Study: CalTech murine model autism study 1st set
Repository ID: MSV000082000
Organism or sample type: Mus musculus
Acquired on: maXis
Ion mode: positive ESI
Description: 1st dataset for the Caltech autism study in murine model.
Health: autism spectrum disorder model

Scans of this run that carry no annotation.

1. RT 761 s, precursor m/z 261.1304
261.1296:100 90.9744:19 202.0455:8 176.0015:7 213.0376:6 204.0980:6

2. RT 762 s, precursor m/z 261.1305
261.1330:100 118.0507:6 203.0991:5 82.9276:5 238.0071:5 137.0256:4 213.1083:4 187.0984:4 216.8917:4 245.1489:4 158.0950:4 202.0841:4 186.1116:3 204.7873:2 227.0029:2

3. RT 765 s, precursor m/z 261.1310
261.1288:100 150.1018:7 205.0147:5 256.8932:5 90.9760:5 245.0640:5 214.0264:4 80.9458:4 161.0957:4 239.0067:4 134.9890:4 165.1237:4 133.9788:4 203.8893:4 233.9052:3 259.1144:3 177.0951:3 194.0966:3

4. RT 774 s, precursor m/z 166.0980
166.0985:100 124.0863:24 124.0611:16 83.0592:12 120.0776:9 108.0388:8 123.0868:8 125.0718:7 138.0864:6 148.0761:5

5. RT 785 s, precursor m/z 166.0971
166.0952:100 124.0881:36 80.9464:14 84.0430:7 125.0869:5 85.0382:5 149.1110:3

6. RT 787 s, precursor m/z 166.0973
124.0854:100 149.1139:24 122.0699:23 82.9430:17 125.0880:17 80.9454:16 107.0568:15 163.7946:15 124.1110:12 148.0913:11

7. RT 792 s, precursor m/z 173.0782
173.0800:100 130.0619:14 115.0523:6 154.1249:6 145.0685:4

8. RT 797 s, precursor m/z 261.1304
261.1306:100 90.9760:12 159.1194:6 217.0096:5 151.1102:4 216.1269:4 179.1196:4 220.9871:4 203.1096:3 259.1122:3 98.9485:2 231.9079:2

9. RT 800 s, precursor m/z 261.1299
261.1298:100 90.9764:14 219.1196:10 259.1096:8 111.0890:5 91.9798:5 90.9579:5 165.0929:4 238.0045:4 97.0854:3

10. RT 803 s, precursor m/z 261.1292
261.1285:100 193.0138:7 259.1438:6 202.0509:6 133.0998:5 172.0050:4

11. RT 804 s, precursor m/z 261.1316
261.1284:100 90.9770:17 237.9761:10 187.0734:6 171.1820:6 259.1165:6 159.0907:5 209.9146:5 217.1476:5 238.9986:5 203.8860:5 199.0625:5 217.9041:4 211.8821:4 214.0166:4 177.1375:4 235.8974:3 194.0050:2

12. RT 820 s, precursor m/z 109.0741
109.0758:100 104.9795:12

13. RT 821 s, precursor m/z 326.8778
158.9626:100 90.9772:89 176.1031:13 80.9467:12 160.9646:12 261.8946:11 263.8859:10 132.9782:10 280.9201:10 216.9278:10 239.9759:9 243.8815:9 174.0138:8 147.0106:8 260.9550:8 133.9778:8 288.8329:8 254.1025:8

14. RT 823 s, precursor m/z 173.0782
173.0793:100 132.0692:12 130.0602:11 131.0822:6 90.0833:5

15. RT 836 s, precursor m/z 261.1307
261.1307:100 237.9973:5 210.8793:4 251.9138:4 174.0114:4 184.8894:4 229.9387:4 80.9494:4 208.8874:4 166.8107:3 203.0688:3 237.9627:3 243.9325:3 185.9668:3 244.1447:2

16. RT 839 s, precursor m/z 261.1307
261.1340:100 90.9764:11 119.0847:7 219.1275:6 259.1185:5 194.0102:3

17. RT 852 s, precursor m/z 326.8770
90.9750:100 158.9625:95 216.9223:20 279.8981:15 215.0441:13 90.9472:13 158.9193:13 190.9025:11 208.8529:10 251.9125:10 256.2516:10 133.9911:9 134.9926:9 238.8799:9 311.3140:9 199.0777:8 216.8970:8 218.9242:8

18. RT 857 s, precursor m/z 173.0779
173.0775:100 130.0583:13 136.9257:6

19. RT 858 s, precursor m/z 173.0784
173.0802:100 130.0469:5 130.0619:5

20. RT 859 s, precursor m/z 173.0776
173.0779:100 130.0591:11 115.0576:3

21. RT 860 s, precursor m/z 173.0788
173.0784:100 172.0669:15 172.0997:10 172.9814:9 173.1092:8

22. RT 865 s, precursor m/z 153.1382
153.1400:100 125.1001:4

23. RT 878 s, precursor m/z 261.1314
261.1276:100 181.0008:21 259.1131:11 161.0586:10 203.1434:10 191.9089:9 175.1002:8 160.0859:7 204.0242:5 258.3230:5

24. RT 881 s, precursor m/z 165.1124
165.1147:100 148.0880:35 147.0921:9 125.0794:8 124.0826:7 107.0623:7 149.1512:5

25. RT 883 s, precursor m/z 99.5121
97.0085:100 88.0036:21 87.0045:11 92.9395:7 78.9982:6 96.0143:5 98.0090:5

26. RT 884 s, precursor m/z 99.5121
97.0090:100 88.0047:37 98.0060:11 96.0071:7 74.9376:6 79.0012:5 88.1179:5

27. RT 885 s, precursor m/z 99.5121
97.0088:100 88.0043:49 98.0083:18 78.9988:11 92.9467:6 87.0054:5 97.1074:5

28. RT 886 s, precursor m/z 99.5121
97.0089:100 88.0040:28 98.0080:12 89.0027:5

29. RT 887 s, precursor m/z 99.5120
97.0098:100 96.0088:32 87.0038:32 88.0045:28 98.0058:10

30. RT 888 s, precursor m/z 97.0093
86.0062:100 85.0046:60 87.0009:37 95.0127:32 79.0007:31 87.9999:26 90.9467:25
